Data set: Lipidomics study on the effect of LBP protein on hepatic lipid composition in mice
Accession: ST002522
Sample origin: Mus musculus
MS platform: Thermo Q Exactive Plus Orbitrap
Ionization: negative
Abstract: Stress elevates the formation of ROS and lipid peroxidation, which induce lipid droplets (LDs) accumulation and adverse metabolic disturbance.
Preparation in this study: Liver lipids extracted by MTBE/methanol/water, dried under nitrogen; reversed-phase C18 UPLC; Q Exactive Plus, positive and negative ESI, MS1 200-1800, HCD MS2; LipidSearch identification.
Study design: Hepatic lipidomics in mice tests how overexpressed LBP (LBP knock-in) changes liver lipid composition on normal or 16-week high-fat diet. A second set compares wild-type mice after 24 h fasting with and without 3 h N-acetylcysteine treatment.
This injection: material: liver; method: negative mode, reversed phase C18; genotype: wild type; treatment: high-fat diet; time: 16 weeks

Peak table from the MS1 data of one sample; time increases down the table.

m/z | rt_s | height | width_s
1000.515 | 615 | 1.9e5 | 11
1498.890 | 615 | 1.6e5 | 6
980.531 | 615 | 1.2e5 | 8
912.545 | 617 | 2.5e5 | 7
906.548 | 617 | 2.1e5 | 7
1052.530 | 617 | 1.7e5 | 6
724.525 | 617 | 1.6e5 | 6
948.590 | 617 | 1.5e5 | 6
1068.502 | 617 | 1.4e5 | 6
361.161 | 617 | 1.1e5 | 19
974.533 | 617 | 1.1e5 | 4
886.549 | 617 | 9.2e4 | 26
996.512 | 617 | 8.8e4 | 7
803.559 | 617 | 7.4e4 | 10
775.545 | 618 | 2.6e5 | 8
1126.534 | 618 | 1.7e5 | 5
878.510 | 618 | 1.4e5 | 7
269.174 | 618 | 6.6e4 | 15
329.231 | 618 | 5.6e4 | 17
513.376 | 618 | 4.5e4 | 14
372.899 | 620 | 8.2e4 | 12
826.556 | 620 | 4.4e4 | 5
520.906 | 621 | 2.4e5 | 10
514.889 | 621 | 2.2e5 | 5
462.875 | 621 | 1.8e5 | 8
772.545 | 621 | 1.6e5 | 7
588.894 | 621 | 1.6e5 | 5
306.917 | 621 | 1.4e5 | 7
530.862 | 621 | 1.4e5 | 5
582.877 | 621 | 1.2e5 | 5
456.858 | 621 | 1.2e5 | 7
211.881 | 621 | 1.2e5 | 5
362.938 | 621 | 1.2e5 | 9
322.902 | 621 | 1.1e5 | 5
294.951 | 621 | 1.0e5 | 14
442.891 | 621 | 1.0e5 | 7
238.930 | 621 | 8.8e4 | 5
440.885 | 621 | 8.1e4 | 5
371.898 | 621 | 7.5e4 | 15
288.934 | 621 | 7.2e4 | 8
508.872 | 621 | 6.9e4 | 5
839.558 | 622 | 1.1e5 | 12
435.891 | 622 | 8.6e4 | 7
255.122 | 622 | 5.9e4 | 8
204.955 | 624 | 9.1e4 | 15
982.536 | 625 | 2.1e5 | 8
1112.491 | 625 | 1.9e5 | 8
1170.520 | 625 | 1.7e5 | 10
980.480 | 625 | 1.2e5 | 5
726.540 | 625 | 1.1e5 | 5
1180.477 | 625 | 9.1e4 | 10
1165.507 | 625 | 8.7e4 | 8
225.958 | 625 | 6.6e4 | 45
1102.467 | 625 | 5.9e4 | 10
203.090 | 625 | 5.3e4 | 14
914.547 | 626 | 2.7e5 | 8
847.575 | 626 | 2.6e5 | 8
770.565 | 626 | 2.6e5 | 5
239.901 | 626 | 2.4e5 | 32
912.494 | 626 | 2.4e5 | 8
944.566 | 626 | 2.3e5 | 8
221.023 | 626 | 2.0e5 | 15
690.504 | 626 | 1.5e5 | 5
1752.141 | 626 | 1.4e5 | 5
207.903 | 626 | 1.4e5 | 7
1012.555 | 626 | 1.3e5 | 8
858.609 | 626 | 1.3e5 | 7
1050.522 | 626 | 1.1e5 | 10
224.643 | 626 | 1.0e5 | 7
973.518 | 626 | 1.0e5 | 11
1080.539 | 626 | 7.5e4 | 7
878.587 | 626 | 5.7e4 | 12
262.135 | 626 | 5.6e4 | 10
224.895 | 626 | 5.3e4 | 5
395.891 | 626 | 5.3e4 | 15
253.106 | 626 | 5.2e4 | 15
225.895 | 626 | 5.2e4 | 18
950.539 | 628 | 2.3e5 | 7
1024.520 | 628 | 1.7e5 | 10
1017.519 | 628 | 1.2e5 | 7
267.195 | 628 | 9.7e4 | 15
1089.498 | 628 | 9.3e4 | 7
272.229 | 628 | 8.9e4 | 14
221.153 | 628 | 8.8e4 | 19
1092.506 | 628 | 8.3e4 | 8
297.168 | 628 | 7.3e4 | 15
239.947 | 628 | 7.1e4 | 12
341.267 | 628 | 6.6e4 | 26
299.958 | 628 | 6.5e4 | 11
299.000 | 628 | 6.1e4 | 14
832.504 | 628 | 5.7e4 | 11
313.200 | 628 | 5.6e4 | 19
257.210 | 628 | 4.0e4 | 12
1164.504 | 629 | 1.2e5 | 11
774.541 | 629 | 1.1e5 | 7
1171.524 | 629 | 1.1e5 | 8
1040.496 | 629 | 9.3e4 | 18
344.133 | 629 | 8.9e4 | 18
1238.509 | 629 | 6.1e4 | 11
214.143 | 629 | 5.8e4 | 12
217.106 | 629 | 5.5e4 | 38
309.169 | 629 | 5.1e4 | 14
243.158 | 630 | 1.2e5 | 25
312.224 | 630 | 8.8e4 | 25
279.854 | 630 | 6.2e4 | 12
271.189 | 630 | 6.0e4 | 16
232.930 | 630 | 6.0e4 | 18
215.019 | 632 | 1.5e5 | 47
280.936 | 632 | 1.2e5 | 25
390.868 | 632 | 9.3e4 | 23
916.425 | 633 | 1.9e5 | 8
894.442 | 633 | 1.7e5 | 8
208.631 | 633 | 1.2e5 | 7
204.028 | 633 | 1.2e5 | 26
247.808 | 633 | 1.1e5 | 15
227.091 | 633 | 9.1e4 | 58
962.467 | 633 | 8.8e4 | 10
316.034 | 633 | 6.7e4 | 25
219.843 | 633 | 6.5e4 | 10
240.869 | 633 | 6.3e4 | 22
289.127 | 633 | 6.0e4 | 45
948.502 | 635 | 2.4e5 | 8
918.482 | 635 | 2.3e5 | 8
953.468 | 635 | 2.3e5 | 6
1692.027 | 635 | 1.2e5 | 6
390.904 | 635 | 1.0e5 | 18
204.939 | 635 | 8.1e4 | 18
957.461 | 635 | 7.9e4 | 8
910.468 | 635 | 7.9e4 | 6
581.523 | 635 | 7.5e4 | 11
208.882 | 635 | 7.1e4 | 6
214.951 | 635 | 6.4e4 | 40
243.195 | 635 | 5.6e4 | 37
860.537 | 636 | 2.1e5 | 8
1048.439 | 636 | 2.1e5 | 8
1025.449 | 636 | 1.9e5 | 7
986.470 | 636 | 1.8e5 | 6
750.540 | 636 | 1.1e5 | 7
976.451 | 636 | 1.0e5 | 7
1016.489 | 636 | 9.6e4 | 11
208.636 | 636 | 9.4e4 | 7
229.106 | 636 | 8.5e4 | 33
270.214 | 636 | 7.2e4 | 74
257.101 | 636 | 5.8e4 | 23
231.003 | 636 | 5.1e4 | 29
209.080 | 636 | 4.8e4 | 15
960.467 | 638 | 2.1e5 | 10
1106.471 | 638 | 2.0e5 | 10
1100.454 | 638 | 2.0e5 | 10
1116.426 | 638 | 1.5e5 | 8
928.517 | 638 | 1.0e5 | 6
1028.456 | 638 | 9.8e4 | 7
227.163 | 638 | 5.4e4 | 19
225.147 | 638 | 5.3e4 | 12
282.250 | 638 | 5.2e4 | 35
205.024 | 638 | 4.8e4 | 30
301.541 | 639 | 1.7e5 | 21
388.871 | 639 | 1.3e5 | 11
472.333 | 639 | 6.1e4 | 21
439.885 | 639 | 6.1e4 | 13
520.906 | 640 | 2.2e5 | 6
514.889 | 640 | 1.9e5 | 7
1016.577 | 642 | 2.1e5 | 6
322.902 | 642 | 8.3e4 | 6
904.614 | 642 | 7.7e4 | 6
940.555 | 642 | 5.4e4 | 6
214.992 | 642 | 4.7e4 | 25
1060.565 | 643 | 2.0e5 | 6
789.610 | 643 | 1.7e5 | 7
982.549 | 643 | 7.7e4 | 8
846.575 | 644 | 1.5e5 | 7
341.106 | 644 | 1.1e5 | 14
914.561 | 644 | 9.6e4 | 6
215.067 | 644 | 6.2e4 | 14
1070.518 | 644 | 5.9e4 | 6
271.005 | 644 | 4.5e4 | 11
1523.355 | 646 | 2.1e5 | 5
387.112 | 646 | 1.8e5 | 23
886.576 | 646 | 1.6e5 | 7
820.898 | 646 | 1.3e5 | 5
363.716 | 646 | 1.1e5 | 7
1557.346 | 646 | 1.1e5 | 5
469.018 | 646 | 1.1e5 | 8
1497.860 | 646 | 9.7e4 | 5
1658.824 | 646 | 9.6e4 | 8
363.967 | 646 | 8.8e4 | 5
208.063 | 646 | 6.7e4 | 22
1514.833 | 646 | 6.1e4 | 5
1512.824 | 646 | 4.3e4 | 7
838.594 | 646 | 4.3e4 | 7
249.148 | 646 | 3.9e4 | 40
563.501 | 646 | 3.9e4 | 11
872.492 | 647 | 2.6e5 | 8
888.465 | 647 | 2.5e5 | 5
940.480 | 647 | 2.5e5 | 7
827.512 | 647 | 2.0e5 | 5
1014.483 | 647 | 1.8e5 | 7
377.083 | 647 | 1.6e5 | 10
956.452 | 647 | 1.5e5 | 7
840.502 | 647 | 1.3e5 | 5
